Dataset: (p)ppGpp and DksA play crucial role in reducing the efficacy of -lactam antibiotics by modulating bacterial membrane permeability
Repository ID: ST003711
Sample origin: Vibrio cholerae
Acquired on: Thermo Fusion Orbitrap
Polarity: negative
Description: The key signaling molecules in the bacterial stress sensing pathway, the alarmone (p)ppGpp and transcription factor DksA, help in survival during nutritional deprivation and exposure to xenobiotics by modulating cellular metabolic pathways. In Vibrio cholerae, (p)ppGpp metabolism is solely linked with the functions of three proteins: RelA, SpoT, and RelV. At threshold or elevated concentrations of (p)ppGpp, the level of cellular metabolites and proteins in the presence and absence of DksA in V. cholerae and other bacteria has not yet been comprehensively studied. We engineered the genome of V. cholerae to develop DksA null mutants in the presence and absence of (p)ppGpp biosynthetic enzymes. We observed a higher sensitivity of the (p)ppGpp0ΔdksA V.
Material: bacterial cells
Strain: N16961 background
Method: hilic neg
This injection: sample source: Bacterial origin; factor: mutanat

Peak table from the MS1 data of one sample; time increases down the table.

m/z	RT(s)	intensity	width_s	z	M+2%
221.1548	1171	9.7e3	14	-	-
309.2801	1171	8.7e3	12	-	-
136.0515	1171	5.7e3	50	-	-
121.0405	1171	5.0e3	23	-	-
297.2801	1171	4.9e3	9	-	-
221.9706	1171	4.8e3	79	-	-
352.2132	1172	3.1e4	14	1	-
222.9681	1172	1.6e4	158	-	-
154.0621	1172	6.9e3	55	-	-
99.0198	1172	5.4e3	50	-	-
234.1501	1174	3.4e4	11	-	-
172.9578	1174	3.3e4	336	-	-
224.1657	1174	2.8e4	88	1	-
328.1687	1174	2.2e4	12	-	-
167.9832	1174	1.6e4	362	-	-
172.0628	1174	1.2e4	25	-	-
118.0409	1174	1.1e4	60	-	-
337.3115	1174	1.1e4	9	-	-
157.0519	1174	9.2e3	34	-	-
123.0562	1174	9.1e3	43	-	-
235.1215	1174	8.6e3	16	-	-
330.1658	1174	8.5e3	12	-	-
171.0675	1174	8.2e3	25	-	-
194.9058	1174	8.0e3	39	-	-
107.0249	1174	6.0e3	42	-	-
94.0296	1174	5.1e3	175	-	-
311.2958	1176	1.2e4	16	-	-
184.9943	1176	6.6e3	44	-	-
144.0566	1176	5.1e3	27	-	-
239.0598	1176	4.7e3	20	-	-
106.0409	1178	2.6e4	51	-	-
91.0300	1178	2.0e4	92	-	-
123.9019	1178	2.0e4	50	-	-
467.2442	1178	1.9e4	11	1	-
564.7900	1178	8.9e3	172	-	-
132.0566	1178	8.7e3	23	-	-
460.9152	1178	8.7e3	76	-	-
120.0565	1178	7.7e3	55	-	-
232.9791	1178	6.9e3	46	-	-
206.1551	1178	5.7e3	11	-	-
108.0201	1178	5.7e3	39	-	-
558.8924	1178	5.2e3	34	-	-
178.0622	1178	5.1e3	32	-	-
324.9821	1178	4.7e3	40	-	-
159.9652	1180	1.4e4	27	-	-
168.9805	1180	1.1e4	81	-	-
125.9001	1180	9.6e3	30	-	-
164.0716	1180	9.0e3	156	-	-
148.0259	1180	7.7e3	32	-	-
384.8835	1180	5.8e3	19	-	-
130.0409	1180	5.8e3	55	-	-
396.9021	1180	5.7e3	12	-	-
154.9472	1181	8.1e3	69	-	-
125.8989	1181	7.1e3	62	-	-
416.8481	1181	6.7e3	53	-	-
394.9051	1181	5.6e3	18	-	-
404.9525	1181	5.6e3	37	-	-
215.0328	1181	5.4e3	71	-	-
442.9074	1181	5.3e3	11	-	-
370.9913	1181	5.3e3	27	-	-
158.9700	1183	3.7e4	64	-	-
114.9801	1183	2.5e4	21	-	-
382.8865	1183	1.1e4	21	-	-
519.3483	1183	7.9e3	18	-	-
344.9313	1183	6.7e3	11	-	-
98.9667	1185	5.3e4	28	-	-
134.8945	1185	5.0e4	18	-	-
236.9186	1185	2.0e4	82	-	-
164.0208	1185	7.5e3	80	-	-
409.3115	1185	6.5e3	14	-	-
211.1340	1185	5.9e3	18	-	-
420.9652	1185	5.8e3	23	-	-
158.0821	1185	5.3e3	16	-	-
414.8506	1185	4.7e3	21	-	-
179.0381	1187	3.8e4	141	-	-
624.7457	1187	5.8e3	19	-	-
534.8481	1187	4.7e3	106	-	-
459.3273	1188	1.6e4	16	1	-
180.8400	1188	7.7e3	115	-	-
524.7718	1188	6.4e3	35	-	-
640.7199	1188	4.7e3	71	-	-
380.2250	1190	2.5e4	71	-	-
169.8771	1190	1.7e4	136	-	-
350.8697	1190	1.7e4	101	-	-
405.2470	1190	7.2e3	53	-	-
171.8742	1190	7.2e3	94	-	-
134.0358	1190	6.4e3	50	-	-
402.2724	1190	5.9e3	71	-	-
114.9801	1192	3.5e4	9	-	-
492.8369	1192	6.8e3	108	-	-
171.0674	1192	5.2e3	28	-	-
136.9414	1192	5.2e3	126	-	-
334.8958	1194	1.4e4	73	-	-
416.8413	1194	8.8e3	60	-	-
448.8468	1194	7.7e3	73	-	-
296.8825	1196	2.1e4	83	-	-
450.8386	1196	1.5e4	78	-	-
196.9943	1196	1.4e4	78	-	-
379.2313	1196	1.3e4	60	-	-
468.8104	1196	1.1e4	69	-	-
136.9910	1196	7.6e3	83	-	-
444.8232	1196	6.3e3	111	-	-
588.7511	1196	6.1e3	82	-	-
514.8186	1197	6.5e3	74	-	-
189.0894	1197	5.1e3	39	-	-
508.8026	1197	5.0e3	35	-	-
227.9829	1197	4.9e3	95	-	-
220.9446	1197	4.7e3	14	-	-
94.9804	1199	1.9e4	136	-	-
466.8129	1199	1.8e4	138	-	-
298.8617	1199	6.3e3	62	-	-
484.8419	1199	5.5e3	53	-	-
272.8562	1201	2.1e4	96	-	-
394.8595	1201	1.4e4	233	-	-
490.7742	1201	8.7e3	51	-	-
362.8201	1201	7.8e3	82	-	-
134.9444	1203	7.2e3	34	-	-
522.7794	1203	6.4e3	92	-	-
392.7971	1204	9.0e3	83	-	-
526.7688	1204	8.1e3	82	-	-
368.8358	1206	2.7e4	703	-	-
564.7068	1206	6.7e3	89	-	-
370.8334	1208	1.6e4	677	-	-
354.8412	1208	5.6e3	44	-	-
159.9922	1208	5.3e3	64	-	-
424.8023	1210	1.2e4	87	-	-
432.8154	1210	1.2e4	73	-	-
540.7455	1210	6.7e3	106	-	-
336.8177	1210	5.4e3	41	-	-
550.7955	1210	5.2e3	11	-	-
342.2513	1211	7.9e3	58	-	-
470.7899	1211	5.1e3	76	-	-
370.8150	1213	2.0e4	74	-	-
142.9960	1213	9.4e3	89	-	-
482.7610	1213	6.9e3	73	-	-
468.7922	1213	6.9e3	83	-	-
426.8005	1213	6.3e3	85	-	-
566.7693	1213	6.3e3	28	-	-
500.7274	1213	4.9e3	69	-	-
381.2290	1213	4.9e3	71	-	-
158.9700	1215	5.7e4	43	-	-
252.8926	1215	3.5e4	85	-	-
408.7710	1215	1.2e4	90	-	-
318.8644	1215	1.2e4	83	-	-
256.8820	1215	9.9e3	90	-	-
410.7686	1215	9.5e3	57	-	-
135.8946	1215	7.1e3	144	-	-
80.9166	1215	6.7e3	139	-	-
360.3122	1217	4.8e4	9	1	-
326.8252	1217	2.7e4	78	-	-
334.8384	1217	2.2e4	71	-	-
136.8916	1217	2.0e4	121	-	-
346.7887	1217	2.0e4	138	-	-
310.8513	1217	1.6e4	96	-	-
386.7813	1217	1.0e4	76	-	-
506.7480	1217	8.0e3	74	-	-
336.8365	1217	7.8e3	62	-	-
346.2964	1217	7.4e3	7	-	-
600.7019	1217	6.0e3	37	-	-
352.8678	1217	5.7e3	90	-	-
238.9108	1217	5.3e3	30	-	-
160.9493	1219	2.2e4	90	-	-
312.8487	1219	7.9e3	98	-	-
542.7428	1219	7.9e3	69	-	-
396.8388	1219	7.4e3	62	-	-
160.9681	1219	6.7e3	73	-	-
446.7635	1219	6.7e3	121	-	-
566.7876	1219	6.2e3	92	-	-
410.8262	1219	5.6e3	98	-	-
298.8806	1219	5.6e3	60	-	-
434.8648	1219	4.9e3	39	-	-
492.7717	1219	4.8e3	51	-	-
270.8588	1220	4.6e4	134	-	-
506.8054	1220	8.0e3	78	-	-
458.7998	1220	7.1e3	96	-	-
460.7973	1220	6.7e3	150	-	-
384.7266	1220	6.3e3	89	-	-
604.7254	1220	5.0e3	55	-	-
312.7915	1222	1.0e4	83	-	-
428.7916	1222	1.0e4	82	-	-
108.0214	1222	7.7e3	27	-	-
524.7718	1222	6.5e3	53	-	-
394.7946	1222	6.3e3	50	-	-
272.8381	1224	1.9e4	98	-	-
220.8873	1224	1.3e4	78	-	-
408.8284	1224	1.2e4	74	-	-
78.9187	1224	7.1e3	103	-	-
378.8856	1224	5.6e3	108	-	-
212.8741	1226	1.8e4	99	-	-
212.9574	1226	1.0e4	55	-	-
372.8127	1226	9.9e3	80	-	-
254.8907	1226	9.8e3	62	-	-
348.7863	1226	9.5e3	96	-	-
294.8200	1226	8.5e3	80	-	-
508.7456	1226	6.6e3	51	-	-
100.9854	1226	5.5e3	60	-	-
114.9801	1227	5.5e4	58	-	-
236.8613	1227	4.3e4	85	-	-
99.0069	1227	2.8e4	11	-	-
238.8594	1227	9.7e3	69	-	-
498.7350	1227	6.0e3	103	-	-
580.7379	1227	5.2e3	48	-	-
584.6576	1227	5.0e3	18	-	-
98.9667	1229	5.7e4	126	-	-
544.7225	1229	4.8e3	85	-	-
111.0198	1231	4.5e4	80	-	-
169.8770	1231	1.1e4	20	-	-
466.7296	1231	6.8e3	50	-	-
225.1861	1231	5.8e3	78	-	-
294.8773	1231	4.8e3	73	-	-
158.9700	1233	5.6e4	14	-	-
116.9594	1233	1.5e4	82	-	-
444.7658	1233	1.3e4	124	-	-
484.7584	1233	7.1e3	80	-	-
108.0214	1233	6.3e3	12	-	-
582.7349	1233	5.5e3	41	-	-
310.7939	1235	1.9e4	78	-	-
230.8453	1235	1.5e4	92	-	-
328.8228	1235	1.3e4	83	-	-
400.7578	1235	1.1e4	96	-	-
214.8713	1235	7.8e3	44	-	-
518.6807	1235	4.9e3	60	-	-
344.7913	1236	2.4e4	142	-	-
442.7684	1236	1.5e4	103	-	-
288.8041	1236	8.5e3	83	-	-
444.7477	1236	7.0e3	101	-	-
134.8945	1238	5.0e4	41	-	-
468.7270	1238	7.6e3	44	-	-
458.7165	1238	6.7e3	106	-	-
446.7452	1238	6.0e3	69	-	-
500.7327	1238	5.9e3	14	-	-
508.7276	1238	5.1e3	57	-	-
228.8481	1240	3.2e4	94	-	-
159.9652	1240	2.4e4	105	-	-
402.7559	1240	1.1e4	74	-	-
426.7939	1240	8.3e3	92	-	-
372.7944	1240	5.9e3	83	-	-
582.6782	1240	5.8e3	76	-	-
196.9834	1240	5.5e3	76	-	-
94.9249	1242	2.5e4	55	-	-
484.7011	1242	7.8e3	62	-	-
516.7011	1242	7.3e3	121	-	-
232.8374	1243	1.3e4	115	-	-
117.9547	1243	9.4e3	115	-	-
566.7043	1243	8.2e3	66	-	-
384.7839	1245	8.7e3	89	-	-
518.6984	1245	8.6e3	124	-	-
542.6597	1245	6.4e3	71	-	-
243.0063	1245	5.7e3	51	-	-
340.7729	1245	5.5e3	149	-	-
354.8412	1245	5.0e3	16	-	-
230.8403	1247	1.9e4	115	-	-
330.8147	1247	1.4e4	126	-	-
502.7245	1247	8.0e3	82	-	-
420.7786	1247	7.2e3	124	-	-
482.7036	1247	6.9e3	92	-	-
92.9327	1247	6.9e3	131	-	-
274.8355	1249	1.1e4	69	-	-
476.6882	1249	5.6e3	78	-	-
169.8770	1250	8.3e3	9	-	-
558.6336	1250	8.0e3	62	-	-
143.9913	1250	7.7e3	138	-	-
434.7553	1250	7.0e3	136	-	-
540.6625	1250	6.3e3	37	-	-
116.9782	1250	4.7e3	57	-	-
418.7240	1252	1.3e4	103	-	-
480.6771	1252	6.5e3	90	-	-
474.6905	1252	6.4e3	101	-	-
592.6311	1252	5.4e3	35	-	-
136.9225	1254	1.3e4	117	-	-
616.6755	1254	5.4e3	20	-	-
134.9255	1256	3.9e4	78	-	-
580.6806	1256	5.2e3	37	-	-
134.8660	1256	4.9e3	20	-	-
556.6363	1256	4.8e3	7	-	-
346.7707	1258	1.1e4	94	-	-
386.7239	1258	7.1e3	74	-	-
550.6191	1258	5.0e3	28	-	-
246.8143	1259	3.9e4	119	-	-
161.9445	1259	1.6e4	110	-	-
348.7679	1259	1.1e4	98	-	-
422.7188	1259	9.9e3	78	-	-
169.8769	1259	7.3e3	21	-	-
322.7441	1261	2.9e4	105	-	-
304.7729	1261	1.6e4	92	-	-
306.7702	1261	1.5e4	103	-	-
250.8091	1261	8.7e3	105	-	-
308.7675	1261	7.0e3	119	-	-
418.7813	1261	6.2e3	103	-	-
134.9444	1261	6.0e3	57	-	-
498.6307	1261	5.5e3	23	-	-
574.6629	1261	5.1e3	32	-	-
616.5927	1261	4.7e3	32	-	-
159.9922	1263	4.7e3	46	-	-
248.8114	1265	2.8e4	108	-	-
90.9357	1265	1.9e4	101	-	-
328.8174	1265	1.5e4	124	-	-
322.8015	1265	7.7e3	154	-	-
460.6565	1265	7.6e3	53	-	-
460.7139	1265	6.6e3	87	-	-
534.6460	1265	5.4e3	23	-	-
544.6574	1265	5.3e3	32	-	-
406.7447	1265	5.2e3	92	-	-
302.7808	1266	1.8e4	82	-	-
304.7781	1266	1.4e4	106	-	-
286.8069	1266	1.4e4	87	-	-
496.6513	1268	8.0e3	96	-	-
390.2946	1268	6.5e3	186	-	-
134.8945	1270	4.4e4	57	-	-
420.7214	1270	1.8e4	103	-	-
141.0920	1270	6.7e3	126	-	-
690.5252	1270	5.0e3	41	-	-
478.6797	1272	7.5e3	121	-	-
520.6778	1272	7.1e3	92	-	-
576.6580	1272	5.4e3	62	-	-
536.6419	1272	5.1e3	39	-	-
394.6795	1274	1.2e4	87	-	-
404.7471	1274	9.9e3	106	-	-
436.7526	1274	7.8e3	78	-	-
402.7495	1274	7.4e3	66	-	-
306.7756	1274	7.2e3	58	-	-
452.6439	1274	6.5e3	55	-	-
416.8477	1274	5.8e3	16	-	-
436.6695	1275	7.2e3	87	-	-
494.6539	1277	1.1e4	110	-	-
142.0508	1277	5.4e3	64	-	-
496.6333	1279	7.7e3	55	-	-
520.6959	1281	5.6e3	83	-	-
344.9312	1281	5.2e3	74	-	-
209.8535	1281	5.1e3	23	-	-
320.7469	1282	2.5e4	117	-	-
405.2469	1282	8.6e3	73	-	-
630.5219	1282	5.1e3	21	-	-
414.8504	1282	4.8e3	20	-	-
376.7134	1284	8.1e3	106	-	-
360.7395	1284	5.6e3	55	-	-
550.6189	1284	4.8e3	34	-	-
382.7000	1286	7.8e3	80	-	-
594.5452	1286	5.3e3	14	-	-
526.5746	1286	5.1e3	35	-	-
326.7390	1286	4.7e3	28	-	-
396.6767	1289	1.9e4	92	-	-
242.7955	1289	9.5e3	87	-	-
378.7110	1289	9.0e3	80	-	-
362.7368	1289	6.1e3	96	-	-
682.4253	1289	5.2e3	27	-	-
592.5474	1289	4.7e3	16	-	-
378.7052	1291	8.4e3	122	-	-
552.6132	1291	8.0e3	85	-	-
492.6567	1291	7.2e3	124	-	-
154.9472	1291	5.7e3	46	-	-
400.6715	1291	5.4e3	83	-	-
466.5913	1291	5.4e3	16	-	-
476.6821	1291	4.9e3	14	-	-
398.6740	1293	1.3e4	89	-	-
280.8876	1293	9.2e3	96	-	-
666.4807	1293	4.9e3	69	-	-
85.0293	1293	4.8e3	27	-	-
352.2131	1295	5.5e3	28	-	-
534.5891	1295	4.7e3	62	-	-
470.6093	1297	2.0e4	101	-	-
456.6325	1297	1.0e4	90	-	-
554.6101	1297	8.1e3	85	-	-
101.9807	1297	6.5e3	92	-	-
291.0275	1297	5.6e3	76	-	-
370.9913	1297	4.8e3	18	-	-
267.2332	1297	4.8e3	44	-	-
380.7026	1298	1.0e4	83	-	-
102.0640	1298	5.3e3	39	-	-
452.6376	1298	5.1e3	41	-	-
194.9058	1298	4.9e3	32	-	-
123.0562	1298	4.7e3	21	-	-
674.4395	1300	4.7e3	27	-	-
197.8079	1302	4.8e4	20	-	-
544.5995	1302	5.0e3	51	-	-
664.4561	1302	4.9e3	23	-	-
566.5896	1302	4.8e3	23	-	-
152.0352	1304	3.1e4	135	-	-
215.0099	1304	5.2e3	34	-	-
200.1737	1304	4.7e3	18	-	-
324.7415	1305	1.4e4	105	-	-
458.6299	1305	5.8e3	27	-	-
264.9136	1305	5.4e3	30	-	-
378.8646	1305	4.9e3	23	-	-
542.5449	1305	4.8e3	62	-	-
570.5839	1307	6.8e3	82	-	-
127.0763	1307	5.8e3	156	-	-
219.1755	1307	5.7e3	18	-	-
178.8423	1307	5.3e3	23	-	-
474.6040	1309	8.6e3	82	-	-
398.7314	1309	6.4e3	113	-	-
572.5812	1309	6.3e3	25	-	-
698.3991	1309	6.1e3	16	-	-
113.0606	1309	5.2e3	32	-	-
530.5653	1311	1.0e4	50	-	-
668.4779	1311	6.2e3	71	-	-
586.5289	1311	5.0e3	62	-	-
306.8535	1311	5.0e3	124	-	-
588.5247	1311	4.9e3	48	-	-
532.5626	1313	6.9e3	71	-	-
